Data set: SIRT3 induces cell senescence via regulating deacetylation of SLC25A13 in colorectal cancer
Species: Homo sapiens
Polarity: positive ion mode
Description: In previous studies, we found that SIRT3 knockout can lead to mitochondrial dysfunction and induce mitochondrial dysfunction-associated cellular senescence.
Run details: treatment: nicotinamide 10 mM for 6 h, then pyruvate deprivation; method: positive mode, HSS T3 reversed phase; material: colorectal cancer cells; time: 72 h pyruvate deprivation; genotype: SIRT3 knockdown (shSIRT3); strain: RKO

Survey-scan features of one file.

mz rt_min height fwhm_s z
472.1725 9.03 7.1e5 5 -
515.1669 9.03 5.7e5 8 1
186.1116 9.04 5.2e5 6 -
174.1845 9.06 1.3e6 5 -
376.1879 9.06 4.5e5 4 -
317.1877 9.07 3.4e6 5 1
396.1567 9.07 3.3e5 4 -
220.0627 9.09 1.8e6 5 -
210.0750 9.09 1.1e6 5 -
110.5216 9.09 4.6e5 13 -
745.3142 9.09 3.1e5 7 -
339.6618 9.11 1.2e6 5 2
172.1324 9.11 6.6e5 7 -
917.2331 9.11 3.4e5 4 -
245.1372 9.11 3.2e5 5 -
794.9350 9.11 3.2e5 7 -
212.0907 9.12 1.2e6 5 -
714.8047 9.12 5.8e5 22 -
380.1812 9.12 4.1e5 8 -
287.6367 9.12 3.8e5 4 -
851.5733 9.12 3.5e5 7 -
234.2052 9.14 1.6e6 4 -
262.1060 9.16 1.6e6 5 -
851.7882 9.16 3.1e5 5 -
111.5217 9.17 4.8e5 26 -
120.0805 9.19 2.0e6 6 1
208.0958 9.19 1.6e6 5 -
227.1531 9.19 1.4e6 4 -
256.0802 9.19 6.4e5 5 -
251.1840 9.19 4.2e5 6 -
385.1735 9.19 3.8e5 6 -
273.1658 9.19 3.4e5 6 -
299.1473 9.20 1.2e6 5 1
321.1291 9.20 7.5e5 9 1
135.0799 9.20 6.9e5 11 -
331.1069 9.20 6.3e5 6 -
352.1306 9.20 5.5e5 5 -
246.0783 9.20 5.1e5 4 -
344.2050 9.20 3.4e5 7 -
244.0626 9.20 3.3e5 4 -
212.0907 9.22 1.2e6 5 -
238.1062 9.22 9.1e5 5 -
287.1449 9.22 4.2e5 12 -
380.6731 9.22 4.2e5 8 -
265.1632 9.22 4.2e5 10 -
139.0173 9.22 3.9e5 122 -
194.0803 9.25 1.1e6 5 -
168.1011 9.25 8.7e5 5 -
360.1898 9.25 6.8e5 4 -
214.1063 9.25 6.6e5 5 -
337.6732 9.25 5.3e5 5 -
410.1358 9.27 1.3e6 5 -
218.1376 9.27 1.1e6 5 -
278.1008 9.27 6.1e5 4 -
323.2312 9.27 4.0e5 5 -
344.6629 9.29 1.4e6 5 2
630.3133 9.29 5.4e5 5 -
304.1559 9.29 3.5e5 5 -
335.1041 9.30 1.9e6 8 1
448.2089 9.30 6.6e5 7 -
377.6562 9.30 3.8e5 7 -
173.1131 9.32 1.2e6 5 -
137.0591 9.32 3.2e5 77 -
345.2187 9.34 3.7e6 5 1
120.0441 9.34 4.5e5 4 -
351.6704 9.34 4.3e5 10 -
659.5901 9.34 3.5e5 5 -
402.2035 9.35 1.1e6 6 -
424.1850 9.35 5.2e5 6 -
319.1306 9.35 3.9e5 9 -
210.1842 9.37 1.8e6 6 -
160.0418 9.37 1.7e6 7 -
167.1032 9.37 1.5e6 5 -
157.5921 9.37 1.1e6 4 -
375.0964 9.37 8.2e5 9 -
779.6959 9.37 6.5e5 8 -
290.1404 9.37 6.0e5 5 -
114.0371 9.37 4.9e5 10 -
651.0482 9.37 3.9e5 7 -
114.1093 9.38 3.6e6 6 -
179.0629 9.38 2.5e6 5 -
143.1028 9.38 2.3e6 6 -
227.2106 9.38 1.2e6 7 -
455.1983 9.38 8.7e5 6 2
314.1768 9.38 8.4e5 5 -
186.6185 9.38 8.2e5 5 -
347.1251 9.38 5.2e5 4 -
114.6110 9.38 4.5e5 5 -
307.0816 9.38 4.2e5 111 -
198.1842 9.38 4.1e5 4 -
857.2656 9.38 3.9e5 9 -
329.1876 9.38 3.7e5 5 -
129.0654 9.38 3.4e5 125 -
447.0518 9.38 3.1e5 4 -
705.3854 9.40 4.5e5 7 -
779.3313 9.40 4.5e5 19 -
952.7380 9.40 3.5e5 10 -
190.0327 9.42 9.0e5 4 -
544.2295 9.42 8.1e5 5 -
369.6540 9.42 3.3e5 5 -
